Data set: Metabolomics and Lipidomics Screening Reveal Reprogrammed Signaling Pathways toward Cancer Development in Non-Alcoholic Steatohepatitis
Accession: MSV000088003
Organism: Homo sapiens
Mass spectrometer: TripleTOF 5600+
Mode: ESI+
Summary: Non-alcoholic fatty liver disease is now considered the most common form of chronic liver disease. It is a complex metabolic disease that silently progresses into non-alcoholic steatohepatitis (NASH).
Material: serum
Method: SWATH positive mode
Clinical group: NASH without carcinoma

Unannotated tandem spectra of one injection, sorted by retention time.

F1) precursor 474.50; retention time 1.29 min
80.947:18 158.964:26 206.894:29 208.891:21 216.922:100 218.920:40 226.952:50 232.898:18 256.821:18 266.850:14

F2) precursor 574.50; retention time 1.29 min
158.963:17 206.894:26 208.890:18 216.922:100 218.919:34 226.950:52 232.896:18 256.819:20 390.796:18 392.794:22

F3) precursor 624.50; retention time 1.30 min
158.963:20 206.893:21 216.922:100 218.919:36 226.950:72 232.896:31 254.822:17 256.819:23 266.848:17 392.795:23

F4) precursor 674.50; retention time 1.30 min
158.963:18 216.922:100 218.919:34 226.950:73 232.896:25 390.799:18 392.794:18 400.826:26 402.822:24 410.857:22

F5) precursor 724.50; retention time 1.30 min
216.922:100 218.919:33 226.950:78 232.897:27 392.795:28 400.825:23 402.822:25 586.725:24 712.675:24 722.704:26

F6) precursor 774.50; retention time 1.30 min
216.923:100 218.921:35 226.953:86 392.794:35 400.828:31 644.687:28 760.604:31 762.603:32 770.636:36 772.632:38

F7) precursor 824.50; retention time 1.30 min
216.923:93 218.920:34 226.951:100 808.538:40 810.534:56 812.530:51 816.529:40 818.572:36 820.562:47 822.560:46

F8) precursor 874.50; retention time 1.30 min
216.923:92 218.920:35 226.952:100 232.898:37 800.503:37 806.485:33 810.530:34 854.613:34 858.656:34 866.607:35

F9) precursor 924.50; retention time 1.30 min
216.922:84 226.950:100 810.526:47 904.588:50 906.594:64 908.596:47 910.590:51 912.571:50 914.569:57 916.603:66

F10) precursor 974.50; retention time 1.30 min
216.922:84 226.950:100 952.524:56 954.533:70 956.529:74 958.527:67 960.522:59 962.542:57 966.563:67 970.533:57

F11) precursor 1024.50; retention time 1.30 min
216.922:70 226.951:100 1002.498:56 1004.483:63 1006.479:60 1010.481:60 1012.495:70 1014.500:64 1016.483:68 1022.521:59

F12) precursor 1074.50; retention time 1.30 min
216.923:73 226.952:100 1053.476:57 1054.416:76 1056.460:54 1057.499:56 1058.464:87 1064.453:70 1068.448:54 1070.449:59
